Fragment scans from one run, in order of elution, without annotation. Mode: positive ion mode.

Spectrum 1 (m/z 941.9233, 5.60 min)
613.333(0.29)
577.282(0.43)
405.225(0.37)
306.157(0.33)
277.148(0.37)
244.090(0.32)
227.174(0.76)
216.099(0.32)
199.179(1.00)
187.110(0.30)
175.118(0.60)
136.074(0.71)
129.102(0.38)
120.079(0.45)

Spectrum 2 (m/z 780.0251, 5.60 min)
585.300(0.22)
550.295(0.25)
437.219(0.26)
263.099(0.27)
258.110(0.23)
236.115(0.31)
235.109(1.00)
229.153(0.25)
216.096(0.25)
185.092(0.24)
175.117(0.42)
136.075(0.34)
129.103(0.33)
120.081(0.29)

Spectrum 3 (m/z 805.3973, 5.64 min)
717.318(0.21)
554.258(0.13)
475.255(0.20)
425.211(0.20)
363.175(0.16)
362.170(0.62)
288.134(0.12)
262.152(0.14)
261.158(0.18)
233.165(0.34)
215.102(1.00)
188.113(0.14)
187.108(0.79)
120.081(0.92)

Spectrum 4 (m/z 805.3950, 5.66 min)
718.318(0.14)
717.317(0.40)
554.256(0.15)
425.213(0.35)
363.173(0.13)
362.169(0.45)
261.156(0.19)
233.162(0.24)
227.108(0.17)
216.106(0.22)
215.101(0.73)
187.107(0.72)
136.077(0.25)
120.080(1.00)

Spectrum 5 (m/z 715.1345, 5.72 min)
704.434(0.30)
641.351(0.30)
557.365(1.00)
284.086(0.36)
260.198(0.49)
213.088(0.75)
199.181(0.38)
185.091(0.39)
169.058(0.30)
167.079(0.37)
159.075(0.44)
147.114(0.37)
129.102(0.71)
120.079(0.63)

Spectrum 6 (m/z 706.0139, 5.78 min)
546.290(0.69)
477.169(0.45)
378.711(0.31)
304.160(0.49)
298.178(0.36)
244.125(0.38)
231.095(0.30)
211.146(0.44)
201.125(0.30)
183.148(0.57)
136.074(0.95)
129.101(0.51)
120.081(1.00)
110.069(0.35)

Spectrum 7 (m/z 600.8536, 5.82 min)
547.322(0.34)
391.239(0.54)
357.179(0.41)
311.172(0.30)
284.197(0.31)
278.154(0.33)
258.145(0.28)
244.092(1.00)
242.150(0.29)
187.071(0.79)
171.114(0.40)
159.076(0.34)
147.113(0.52)
143.118(0.33)

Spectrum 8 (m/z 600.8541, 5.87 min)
478.196(0.27)
355.229(0.33)
329.177(0.26)
299.140(0.43)
284.202(0.26)
278.156(0.26)
270.183(0.41)
244.093(1.00)
187.074(0.41)
185.165(0.28)
171.109(0.24)
159.076(0.33)
147.110(0.33)
141.067(0.32)

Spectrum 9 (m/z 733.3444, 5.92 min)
712.332(0.30)
617.297(0.32)
480.252(0.36)
477.172(0.31)
462.266(0.28)
345.142(0.30)
262.115(0.53)
235.122(0.27)
234.123(0.94)
213.088(0.37)
205.100(0.52)
130.063(0.30)
129.100(0.40)
120.079(1.00)

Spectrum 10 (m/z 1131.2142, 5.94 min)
1131.219(0.70)
1129.504(0.26)
1128.477(0.30)
1127.449(0.18)
1093.866(0.18)
907.423(0.25)
571.278(0.30)
553.260(0.32)
470.226(0.26)
358.140(0.28)
357.139(1.00)
246.108(0.22)
244.092(0.45)
136.074(0.19)

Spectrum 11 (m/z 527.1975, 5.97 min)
527.193(0.65)
525.279(0.41)
447.240(0.55)
430.236(0.29)
429.228(1.00)
413.300(0.22)
412.221(0.39)
411.221(0.96)
393.208(0.60)
355.262(0.29)
332.087(0.28)
331.079(0.71)
315.050(0.24)
164.152(0.23)

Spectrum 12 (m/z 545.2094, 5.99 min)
545.206(0.31)
543.324(0.42)
542.316(0.44)
527.195(1.00)
448.247(0.33)
447.240(0.48)
429.300(0.46)
429.229(0.53)
411.222(0.69)
394.218(0.26)
393.210(0.47)
356.264(0.34)
355.269(0.53)
147.116(0.26)

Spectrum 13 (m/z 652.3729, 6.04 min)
649.340(0.05)
473.243(0.08)
415.232(0.05)
400.224(0.10)
397.229(0.05)
360.159(0.06)
357.225(0.13)
264.143(0.26)
263.138(1.00)
201.123(0.08)
187.146(0.06)
173.131(0.14)
166.091(0.05)
107.085(0.05)

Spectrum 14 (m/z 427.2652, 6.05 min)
427.266(1.00)
372.255(0.20)
371.257(0.20)
355.260(0.24)
354.250(0.20)
353.243(0.27)
291.153(0.14)
251.146(0.20)
227.173(0.18)
159.118(0.16)
157.094(0.25)
147.114(0.16)
131.085(0.16)
119.090(0.14)

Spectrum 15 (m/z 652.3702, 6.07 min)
518.228(0.09)
372.148(0.09)
360.150(0.12)
357.223(0.16)
356.183(0.09)
355.265(0.13)
264.146(0.24)
263.137(1.00)
243.140(0.11)
217.130(0.09)
187.144(0.17)
173.130(0.12)
147.119(0.10)
133.104(0.09)

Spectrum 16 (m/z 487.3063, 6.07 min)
213.163(0.56)
201.163(0.57)
199.149(0.60)
189.164(0.71)
187.148(0.58)
185.133(0.60)
175.146(0.87)
173.132(1.00)
161.133(0.66)
159.115(0.66)
157.102(0.49)
145.102(0.79)
133.103(0.63)
119.085(0.54)

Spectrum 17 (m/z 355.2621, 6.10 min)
353.230(1.00)
269.105(0.62)
248.136(0.49)
241.152(0.50)
213.166(0.79)
179.041(0.48)
175.114(0.59)
173.133(0.72)
145.099(0.86)
131.083(0.72)
128.059(0.50)
121.098(0.72)
117.067(0.60)
105.071(0.92)

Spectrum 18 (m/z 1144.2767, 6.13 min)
1144.281(0.35)
1092.093(0.22)
1001.552(0.20)
999.528(0.33)
531.314(0.24)
361.197(0.22)
360.195(0.25)
261.122(0.53)
244.131(0.23)
243.134(0.73)
233.127(0.43)
215.138(1.00)
171.075(0.21)
136.074(0.63)

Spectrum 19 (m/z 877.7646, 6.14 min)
485.782(0.56)
485.286(0.49)
377.234(0.34)
353.245(0.37)
342.131(0.32)
325.112(0.33)
291.134(0.48)
253.137(0.31)
216.109(0.31)
187.103(0.43)
177.052(0.65)
159.092(1.00)
136.075(0.33)
120.083(0.58)

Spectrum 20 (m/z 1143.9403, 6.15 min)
1143.946(0.39)
1063.587(0.48)
999.542(0.27)
531.313(0.37)
500.278(0.34)
406.197(0.50)
360.189(0.53)
261.121(0.64)
243.132(1.00)
233.129(0.44)
216.142(0.32)
215.140(0.59)
137.076(0.28)
136.076(0.83)

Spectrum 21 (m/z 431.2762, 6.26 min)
431.275(1.00)
429.273(0.08)
373.270(0.10)
356.260(0.08)
355.261(0.17)
316.232(0.07)
227.181(0.13)
211.144(0.08)
177.127(0.08)
175.148(0.08)
173.137(0.07)
160.122(0.08)
147.114(0.09)
120.081(0.11)

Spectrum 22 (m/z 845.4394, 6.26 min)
735.866(0.43)
688.367(0.59)
470.244(0.44)
432.280(0.48)
431.271(0.45)
355.265(0.85)
342.181(0.43)
329.182(0.49)
242.149(0.43)
230.112(0.43)
229.102(0.53)
219.135(1.00)
201.108(0.56)
185.165(0.50)

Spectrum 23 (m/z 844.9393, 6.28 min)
688.378(0.34)
549.789(0.40)
433.279(0.36)
432.281(1.00)
431.279(0.70)
398.220(0.34)
373.272(0.59)
355.262(0.85)
347.196(0.41)
337.251(0.44)
329.184(0.38)
219.134(0.69)
201.122(0.45)
120.082(0.42)

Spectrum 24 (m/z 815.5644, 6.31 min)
390.272(0.09)
389.268(0.25)
374.276(0.14)
373.273(0.76)
372.261(0.11)
371.258(0.34)
356.266(0.21)
355.262(1.00)
354.251(0.16)
353.247(0.72)
337.250(0.13)
336.239(0.08)
335.236(0.20)
271.168(0.09)

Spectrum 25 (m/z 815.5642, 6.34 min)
407.278(0.17)
390.273(0.11)
389.269(0.48)
374.276(0.14)
373.273(0.74)
372.261(0.13)
371.258(0.40)
356.265(0.24)
355.261(1.00)
354.250(0.27)
353.247(0.93)
337.251(0.11)
335.235(0.26)
245.152(0.11)

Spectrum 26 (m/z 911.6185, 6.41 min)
504.328(0.19)
503.333(0.26)
501.316(0.25)
485.324(0.63)
468.319(0.36)
467.314(1.00)
465.286(0.18)
455.314(0.20)
439.320(0.18)
421.309(0.18)
373.270(0.34)
355.263(0.49)
353.245(0.21)
189.163(0.27)

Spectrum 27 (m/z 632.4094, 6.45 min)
632.409(1.00)
466.253(0.28)
465.250(0.33)
448.248(0.24)
447.242(0.61)
445.227(0.39)
429.232(0.62)
373.272(0.43)
356.273(0.37)
355.264(0.88)
201.124(0.22)
161.131(0.24)
145.098(0.23)
120.086(0.27)

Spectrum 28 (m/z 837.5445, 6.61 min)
447.277(0.05)
432.285(0.12)
431.272(0.34)
430.261(0.27)
429.260(1.00)
353.230(0.06)
352.227(0.04)
351.213(0.09)
263.146(0.04)
245.124(0.04)
200.137(0.04)
185.094(0.05)
130.087(0.04)
120.083(0.05)

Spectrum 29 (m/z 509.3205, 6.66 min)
509.317(1.00)
467.317(0.15)
461.224(0.08)
458.789(0.10)
414.264(0.12)
413.264(0.18)
411.243(0.08)
313.153(0.11)
257.162(0.08)
227.180(0.11)
187.146(0.11)
173.135(0.09)
147.117(0.10)
135.085(0.10)

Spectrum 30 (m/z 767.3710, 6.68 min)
457.365(0.51)
439.361(0.99)
429.197(0.51)
421.343(0.64)
372.183(0.44)
359.185(0.73)
316.113(0.97)
298.101(1.00)
288.118(0.43)
243.134(0.39)
215.141(0.46)
199.072(0.51)
129.100(0.39)
102.053(0.38)

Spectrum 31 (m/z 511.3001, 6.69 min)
511.302(1.00)
509.321(0.36)
463.236(0.10)
458.274(0.10)
445.226(0.14)
413.268(0.32)
356.273(0.10)
355.257(0.10)
231.136(0.13)
184.070(0.15)
173.127(0.11)
161.130(0.11)
159.113(0.11)
149.135(0.11)

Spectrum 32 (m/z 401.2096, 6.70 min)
365.313(0.18)
348.283(0.20)
337.286(0.17)
336.284(0.38)
316.169(0.19)
308.164(0.37)
280.172(0.45)
263.182(0.19)
263.145(0.16)
262.179(0.25)
236.204(0.16)
222.186(1.00)
139.022(0.14)
95.087(0.14)

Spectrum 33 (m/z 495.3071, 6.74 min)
495.305(1.00)
465.252(0.05)
447.241(0.06)
437.301(0.04)
429.222(0.04)
205.156(0.05)
199.148(0.05)
175.148(0.05)
163.146(0.06)
159.116(0.07)
149.133(0.06)
147.118(0.05)
145.101(0.06)
105.072(0.06)

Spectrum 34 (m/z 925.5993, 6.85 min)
518.317(0.07)
517.314(0.20)
472.313(0.04)
471.307(0.15)
453.298(0.08)
425.304(0.04)
407.292(0.04)
374.277(0.14)
373.272(0.52)
356.264(0.30)
355.262(1.00)
337.252(0.05)
319.244(0.04)
233.149(0.05)

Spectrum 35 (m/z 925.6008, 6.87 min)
518.318(0.09)
517.313(0.20)
472.312(0.06)
471.307(0.11)
453.298(0.11)
431.277(0.06)
425.300(0.05)
374.275(0.11)
373.273(0.57)
357.266(0.08)
356.266(0.29)
355.263(1.00)
337.250(0.08)
319.243(0.05)

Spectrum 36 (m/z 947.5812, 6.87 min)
947.573(0.02)
541.304(0.09)
540.299(0.37)
539.297(1.00)
537.273(0.02)
482.793(0.02)
473.321(0.02)
455.309(0.02)
439.317(0.03)
432.280(0.07)
431.277(0.26)
429.264(0.02)
427.320(0.04)
355.264(0.03)

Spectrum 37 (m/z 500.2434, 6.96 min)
467.314(0.93)
449.305(1.00)
439.318(0.57)
421.309(0.67)
247.167(0.65)
235.168(0.52)
201.164(0.59)
201.124(0.46)
187.146(0.78)
175.147(0.97)
161.132(0.65)
159.117(0.90)
147.116(0.54)
133.101(0.50)

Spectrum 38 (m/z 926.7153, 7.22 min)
926.716(1.00)
923.505(0.05)
832.904(0.05)
439.319(0.07)
355.250(0.05)
327.171(0.05)
316.120(0.05)
247.141(0.05)
201.154(0.06)
173.127(0.05)
171.114(0.05)
159.092(0.05)
136.069(0.05)
120.082(0.07)

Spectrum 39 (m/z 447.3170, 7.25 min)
447.318(1.00)
445.296(0.08)
429.298(0.06)
368.307(0.05)
357.248(0.05)
287.196(0.08)
271.200(0.08)
253.193(0.10)
251.179(0.06)
161.131(0.06)
159.116(0.11)
153.099(0.08)
121.102(0.06)
117.075(0.06)

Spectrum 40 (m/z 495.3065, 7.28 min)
495.308(1.00)
493.367(0.11)
449.253(0.09)
443.280(0.15)
433.286(0.11)
427.226(0.10)
358.267(0.12)
265.144(0.12)
177.159(0.18)
175.143(0.14)
151.105(0.13)
149.094(0.21)
121.101(0.10)
109.101(0.13)

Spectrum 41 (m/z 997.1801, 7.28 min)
944.463(0.25)
839.416(0.29)
653.427(0.23)
562.292(0.23)
540.332(0.56)
525.319(0.21)
495.314(0.24)
441.273(0.23)
427.253(0.55)
328.186(1.00)
229.118(0.73)
201.123(0.33)
187.144(0.21)
185.165(0.20)

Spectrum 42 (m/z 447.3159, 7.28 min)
447.316(1.00)
445.285(0.09)
289.215(0.08)
271.204(0.17)
201.163(0.13)
189.164(0.08)
175.146(0.10)
161.133(0.08)
153.097(0.12)
151.075(0.08)
121.067(0.08)
117.068(0.08)
107.086(0.16)
105.074(0.08)

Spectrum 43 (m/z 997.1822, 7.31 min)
944.979(0.24)
944.931(0.25)
839.398(0.46)
541.334(0.23)
540.339(0.45)
523.293(0.31)
495.309(0.53)
427.248(0.79)
329.191(0.24)
328.188(1.00)
229.118(0.77)
201.120(0.28)
199.139(0.30)
129.100(0.32)

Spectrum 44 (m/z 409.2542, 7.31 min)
409.254(1.00)
395.215(0.16)
363.156(0.14)
357.273(0.21)
221.075(0.13)
189.161(0.19)
163.141(0.16)
161.132(0.14)
137.062(0.17)
121.099(0.26)
121.065(0.19)
109.098(0.23)
107.090(0.17)
101.063(0.14)

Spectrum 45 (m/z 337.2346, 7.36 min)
337.232(1.00)
256.138(0.27)
247.130(0.22)
234.140(0.15)
216.115(0.16)
206.124(0.22)
188.153(0.16)
187.147(0.20)
185.131(0.20)
173.132(0.19)
163.018(0.18)
161.134(0.18)
131.082(0.31)
93.069(0.21)

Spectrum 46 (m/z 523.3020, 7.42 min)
523.303(1.00)
506.294(0.11)
483.344(0.15)
481.311(0.15)
461.304(0.11)
458.198(0.10)
440.173(0.08)
435.246(0.07)
395.175(0.08)
195.047(0.07)
184.075(0.09)
161.135(0.07)
149.134(0.08)
132.103(0.07)

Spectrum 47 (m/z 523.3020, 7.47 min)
523.303(1.00)
521.354(0.13)
505.287(0.14)
504.319(0.10)
484.352(0.10)
483.339(0.12)
447.250(0.17)
218.148(0.10)
215.144(0.10)
195.117(0.12)
189.160(0.11)
175.153(0.13)
133.103(0.11)
109.108(0.11)

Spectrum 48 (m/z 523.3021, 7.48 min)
523.301(1.00)
521.366(0.13)
521.309(0.15)
484.361(0.10)
483.336(0.10)
481.330(0.12)
476.194(0.10)
475.257(0.10)
359.217(0.11)
278.222(0.12)
261.026(0.12)
165.091(0.12)
159.118(0.11)
150.053(0.10)

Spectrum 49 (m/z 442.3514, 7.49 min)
442.354(1.00)
249.188(0.29)
229.187(0.35)
219.177(0.35)
193.162(0.24)
190.080(0.26)
187.151(0.29)
185.129(0.28)
161.132(0.35)
161.091(0.32)
159.116(0.26)
147.119(0.26)
133.098(0.29)
95.082(0.27)

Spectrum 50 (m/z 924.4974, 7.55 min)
581.382(0.20)
567.392(0.14)
425.360(0.16)
424.363(0.42)
423.363(1.00)
406.354(0.14)
405.351(0.36)
365.322(0.15)
217.200(0.26)
203.180(0.15)
163.059(0.14)
145.050(0.28)
141.017(0.18)
127.038(0.22)

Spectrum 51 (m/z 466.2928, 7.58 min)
233.152(0.55)
219.138(0.68)
203.180(0.80)
191.177(0.72)
187.148(0.85)
184.072(0.60)
184.036(0.81)
173.131(0.92)
161.134(0.76)
149.131(1.00)
147.115(0.86)
121.101(0.88)
119.086(0.63)
109.100(0.54)

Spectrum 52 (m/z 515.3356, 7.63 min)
515.334(1.00)
513.339(0.41)
512.335(0.23)
497.330(0.19)
465.258(0.29)
447.240(0.74)
429.230(0.45)
411.220(0.35)
299.157(0.18)
262.244(0.17)
214.118(0.17)
185.130(0.22)
184.074(0.41)
121.104(0.19)

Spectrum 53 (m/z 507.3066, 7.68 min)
507.305(1.00)
505.331(0.07)
491.247(0.08)
490.330(0.07)
467.312(0.08)
447.248(0.08)
413.263(0.08)
259.200(0.08)
257.155(0.09)
228.003(0.07)
191.183(0.10)
184.076(0.09)
159.116(0.08)
110.075(0.08)

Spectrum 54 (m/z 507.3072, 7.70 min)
507.309(1.00)
505.334(0.08)
494.808(0.08)
490.420(0.11)
447.237(0.07)
227.102(0.07)
201.156(0.07)
185.137(0.11)
171.115(0.08)
163.148(0.06)
157.102(0.07)
151.070(0.09)
123.114(0.10)
107.083(0.10)

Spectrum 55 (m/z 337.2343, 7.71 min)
337.235(1.00)
323.115(0.23)
307.121(0.22)
289.108(0.33)
264.137(0.24)
256.134(0.23)
250.140(0.24)
247.132(0.26)
237.123(0.23)
231.175(0.24)
231.121(0.33)
219.142(0.23)
169.017(0.24)
145.097(0.28)

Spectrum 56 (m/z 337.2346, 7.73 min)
337.234(1.00)
279.134(0.18)
274.162(0.21)
255.128(0.22)
232.121(0.21)
225.151(0.19)
191.180(0.24)
187.144(0.20)
181.102(0.18)
181.082(0.17)
140.005(0.17)
131.002(0.19)
119.084(0.20)
107.088(0.21)

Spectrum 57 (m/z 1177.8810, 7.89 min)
787.598(0.02)
786.596(0.09)
785.593(0.22)
768.582(0.02)
767.581(0.03)
393.300(0.03)
376.292(0.06)
375.290(0.23)
359.285(0.04)
358.283(0.34)
357.900(0.01)
357.281(1.00)
340.271(0.02)
339.269(0.07)

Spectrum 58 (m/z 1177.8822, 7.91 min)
787.597(0.02)
786.595(0.09)
785.592(0.18)
768.583(0.02)
767.580(0.03)
393.299(0.03)
376.293(0.06)
375.290(0.22)
359.285(0.04)
358.283(0.35)
357.900(0.01)
357.281(1.00)
340.271(0.02)
339.268(0.07)

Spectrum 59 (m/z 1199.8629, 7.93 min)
809.576(0.02)
808.575(0.07)
807.572(0.15)
434.295(0.02)
433.292(0.08)
417.287(0.03)
416.286(0.22)
415.283(1.00)
413.267(0.03)

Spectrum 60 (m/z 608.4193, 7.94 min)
467.267(0.10)
450.259(0.12)
449.257(0.42)
447.242(0.11)
432.247(0.13)
431.246(0.47)
429.232(0.09)
413.234(0.11)
358.280(0.27)
357.278(1.00)
339.267(0.07)
247.168(0.06)
221.151(0.06)
215.177(0.06)

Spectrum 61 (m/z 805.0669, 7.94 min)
609.422(0.02)
608.922(0.05)
608.420(0.05)
449.257(0.02)
434.295(0.02)
433.292(0.09)
431.245(0.02)
416.285(0.16)
415.282(1.00)
414.268(0.06)
413.266(0.19)
412.270(0.02)
358.281(0.05)
357.279(0.19)

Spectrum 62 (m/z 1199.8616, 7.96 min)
809.577(0.02)
808.575(0.08)
807.573(0.15)
434.295(0.02)
433.292(0.08)
417.288(0.03)
416.285(0.22)
415.283(1.00)
414.271(0.01)
413.264(0.04)

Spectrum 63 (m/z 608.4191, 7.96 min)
467.267(0.12)
450.261(0.14)
449.256(0.46)
447.240(0.12)
432.250(0.13)
431.246(0.42)
429.229(0.11)
413.234(0.15)
359.286(0.06)
358.281(0.34)
357.278(1.00)
339.268(0.06)
247.168(0.06)
221.154(0.06)

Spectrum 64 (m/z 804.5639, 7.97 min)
608.922(0.04)
608.418(0.06)
599.914(0.02)
449.257(0.02)
434.293(0.02)
433.292(0.11)
431.247(0.02)
416.285(0.13)
415.282(1.00)
414.269(0.07)
413.265(0.26)
412.275(0.02)
358.282(0.06)
357.279(0.19)

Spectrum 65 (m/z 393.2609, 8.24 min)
393.260(1.00)
391.240(0.22)
309.153(0.15)
291.951(0.13)
291.161(0.13)
191.048(0.17)
189.167(0.12)
185.129(0.12)
149.136(0.12)
137.045(0.12)
136.933(0.16)
121.102(0.17)
114.091(0.16)
95.086(0.13)

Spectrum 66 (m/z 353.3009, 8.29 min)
353.301(1.00)
309.174(0.25)
239.181(0.19)
234.120(0.15)
227.179(0.13)
215.176(0.17)
211.152(0.15)
192.958(0.18)
177.126(0.18)
149.132(0.18)
145.101(0.20)
133.102(0.20)
121.104(0.15)
109.101(0.17)

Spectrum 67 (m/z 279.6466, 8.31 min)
240.099(0.48)
198.967(0.30)
184.073(1.00)
181.027(0.25)
180.956(0.26)
172.954(0.18)
166.063(0.37)
162.946(0.54)
154.943(0.34)
136.931(0.75)
125.001(0.82)
118.920(0.47)
112.991(0.30)
104.106(0.35)

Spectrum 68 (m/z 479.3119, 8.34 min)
479.312(1.00)
464.312(0.04)
401.304(0.03)
338.276(0.10)
337.273(0.27)
299.258(0.04)
258.110(0.04)
184.073(0.69)
149.096(0.05)
137.058(0.03)
131.088(0.03)
124.999(0.08)
109.100(0.04)
104.107(0.18)

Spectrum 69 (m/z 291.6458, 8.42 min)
213.003(0.25)
194.988(0.27)
192.961(0.39)
184.073(1.00)
181.021(0.25)
166.061(0.40)
162.948(0.46)
136.930(0.85)
135.119(0.29)
124.999(0.63)
118.918(0.38)
110.974(0.25)
105.001(0.26)
104.108(0.25)

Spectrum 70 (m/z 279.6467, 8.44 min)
240.098(0.11)
210.967(0.11)
198.967(0.09)
192.956(0.21)
184.073(1.00)
180.957(0.25)
166.063(0.09)
162.946(0.48)
154.941(0.18)
136.931(0.45)
124.999(0.29)
118.920(0.24)
112.991(0.42)
104.107(0.31)

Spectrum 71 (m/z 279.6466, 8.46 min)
228.977(0.08)
210.967(0.16)
198.966(0.19)
192.956(0.23)
184.073(1.00)
180.957(0.37)
166.062(0.14)
162.946(0.48)
154.942(0.14)
136.931(0.51)
125.000(0.30)
118.921(0.24)
112.991(0.27)
104.107(0.35)

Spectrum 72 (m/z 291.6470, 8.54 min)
240.102(0.21)
210.966(0.22)
198.968(0.32)
192.957(0.24)
184.073(1.00)
180.956(0.48)
163.952(0.18)
162.947(0.68)
154.941(0.32)
136.931(0.41)
125.000(0.22)
118.920(0.23)
112.991(0.34)
104.107(0.71)

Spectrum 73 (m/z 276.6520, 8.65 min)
240.034(0.16)
210.966(0.25)
206.050(0.16)
192.958(0.24)
184.073(1.00)
180.956(0.18)
166.066(0.16)
162.946(0.65)
136.929(0.28)
124.998(0.17)
121.103(0.20)
118.922(0.24)
112.992(0.35)
104.106(0.36)

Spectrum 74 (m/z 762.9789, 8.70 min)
762.973(0.19)
518.323(0.30)
515.815(0.20)
515.311(0.49)
497.349(0.09)
496.341(0.23)
485.779(0.15)
478.326(0.19)
460.250(0.08)
459.246(0.32)
313.271(0.13)
184.073(0.24)
105.108(0.14)
104.108(1.00)

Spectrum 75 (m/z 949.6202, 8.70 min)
519.324(0.04)
518.319(0.13)
498.347(0.06)
497.341(0.32)
496.338(1.00)
479.329(0.02)
478.329(0.05)
459.248(0.04)
339.300(0.02)
313.277(0.02)
185.073(0.02)
184.072(0.23)
105.112(0.02)
104.107(0.13)

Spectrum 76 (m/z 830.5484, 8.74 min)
520.325(0.05)
519.324(0.27)
518.320(1.00)
496.339(0.01)
461.252(0.02)
460.251(0.13)
459.247(0.45)
184.071(0.01)
146.980(0.02)
104.107(0.18)

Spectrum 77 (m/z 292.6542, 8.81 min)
240.032(0.19)
216.979(0.26)
215.009(0.18)
210.968(0.30)
192.956(0.24)
185.072(0.28)
184.073(1.00)
180.957(0.39)
162.947(0.43)
154.942(0.34)
136.931(0.73)
131.000(0.25)
112.992(0.38)
104.108(0.33)

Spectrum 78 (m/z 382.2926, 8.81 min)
382.292(1.00)
357.231(0.08)
306.276(0.08)
261.183(0.08)
217.190(0.08)
217.125(0.08)
205.100(0.08)
203.095(0.09)
192.963(0.08)
184.070(0.12)
147.125(0.08)
137.137(0.08)
130.071(0.08)
109.103(0.12)

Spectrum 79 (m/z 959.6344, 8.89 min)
524.362(0.06)
523.359(0.28)
522.355(1.00)
520.338(0.02)
505.347(0.02)
504.343(0.05)
481.314(0.03)
480.311(0.12)
462.299(0.02)
438.299(0.02)
340.291(0.02)
339.290(0.10)
184.074(0.26)
104.107(0.10)

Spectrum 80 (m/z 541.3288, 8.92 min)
541.327(0.03)
511.792(0.03)
504.345(0.06)
504.272(0.03)
486.266(0.09)
485.263(1.00)
483.247(0.03)
475.214(0.04)
441.237(0.03)
340.293(0.03)
339.289(0.19)
184.073(0.11)
146.982(0.16)
104.107(0.32)

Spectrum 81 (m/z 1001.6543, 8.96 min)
545.342(0.09)
544.336(0.30)
524.359(0.06)
523.357(0.29)
522.354(1.00)
520.336(0.03)
518.327(0.04)
504.342(0.07)
486.267(0.03)
485.259(0.09)
480.343(0.07)
459.249(0.03)
184.073(0.22)
104.107(0.12)

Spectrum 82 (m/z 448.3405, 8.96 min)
448.340(1.00)
446.316(0.09)
305.173(0.10)
173.130(0.09)
159.118(0.10)
157.052(0.10)
149.132(0.09)
147.113(0.14)
145.102(0.15)
143.084(0.12)
135.078(0.08)
133.104(0.11)
121.099(0.08)
119.085(0.11)

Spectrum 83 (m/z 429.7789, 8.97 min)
355.217(0.41)
339.217(0.44)
337.203(0.45)
333.175(0.24)
321.204(0.28)
290.157(0.29)
281.155(0.34)
240.099(0.40)
185.074(0.24)
184.073(1.00)
180.955(0.29)
165.093(0.38)
112.992(0.44)
104.106(0.27)

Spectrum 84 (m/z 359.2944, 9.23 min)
359.290(0.56)
323.269(0.34)
282.279(0.38)
249.182(0.46)
195.136(0.35)
163.148(0.53)
149.132(0.68)
147.115(0.38)
135.118(1.00)
133.102(0.47)
121.101(0.56)
109.101(0.69)
107.085(0.87)
93.071(0.34)

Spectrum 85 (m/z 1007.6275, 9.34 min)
526.313(0.10)
525.370(0.04)
524.370(0.09)
522.349(0.04)
483.325(0.23)
482.324(1.00)
465.316(0.08)
464.312(0.31)
421.270(0.13)
342.308(0.21)
341.305(0.91)
310.309(0.05)
216.061(0.06)
184.073(0.13)

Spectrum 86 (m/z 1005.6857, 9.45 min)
548.360(0.03)
547.356(0.18)
546.353(0.42)
526.379(0.06)
525.373(0.31)
524.371(1.00)
506.362(0.05)
488.280(0.08)
487.277(0.11)
482.322(0.13)
464.314(0.05)
341.304(0.12)
184.074(0.18)
104.107(0.16)

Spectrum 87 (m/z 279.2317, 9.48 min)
240.036(0.19)
210.967(0.34)
198.967(0.36)
192.957(0.45)
184.072(0.99)
180.958(0.32)
163.040(0.19)
162.946(0.47)
154.942(0.64)
136.932(1.00)
125.001(0.18)
118.920(0.39)
112.991(0.23)
104.108(0.25)

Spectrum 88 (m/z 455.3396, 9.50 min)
455.334(1.00)
439.318(0.13)
229.194(0.17)
199.146(0.24)
187.147(0.21)
177.163(0.24)
175.149(0.14)
173.132(0.18)
161.133(0.17)
149.130(0.17)
147.116(0.14)
121.100(0.15)
115.038(0.21)
107.085(0.13)

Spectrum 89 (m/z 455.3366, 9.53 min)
455.333(1.00)
363.288(0.07)
217.161(0.10)
201.158(0.07)
199.155(0.09)
189.161(0.13)
177.164(0.15)
175.149(0.10)
157.100(0.07)
135.116(0.08)
133.100(0.07)
115.035(0.09)
109.102(0.07)
104.108(0.07)

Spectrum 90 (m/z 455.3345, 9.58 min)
455.335(1.00)
317.184(0.16)
201.164(0.14)
189.161(0.15)
177.160(0.20)
175.147(0.14)
173.137(0.13)
161.135(0.14)
159.117(0.12)
145.098(0.16)
133.104(0.18)
121.100(0.11)
119.085(0.12)
104.106(0.11)

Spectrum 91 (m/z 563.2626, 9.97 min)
563.262(1.00)
561.390(0.03)
505.279(0.02)
505.246(0.04)
504.245(0.07)
492.251(0.03)
490.230(0.04)
477.235(0.03)
470.271(0.03)
459.207(0.02)
402.338(0.02)
355.207(0.02)
315.162(0.03)
184.071(0.09)

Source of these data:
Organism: Mus musculus
Mass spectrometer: maXis
Preparation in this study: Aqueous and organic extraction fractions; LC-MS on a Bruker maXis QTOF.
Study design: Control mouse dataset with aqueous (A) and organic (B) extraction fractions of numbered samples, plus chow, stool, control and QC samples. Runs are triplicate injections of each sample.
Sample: extract: aqueous
Data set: Mouse dataset
MassIVE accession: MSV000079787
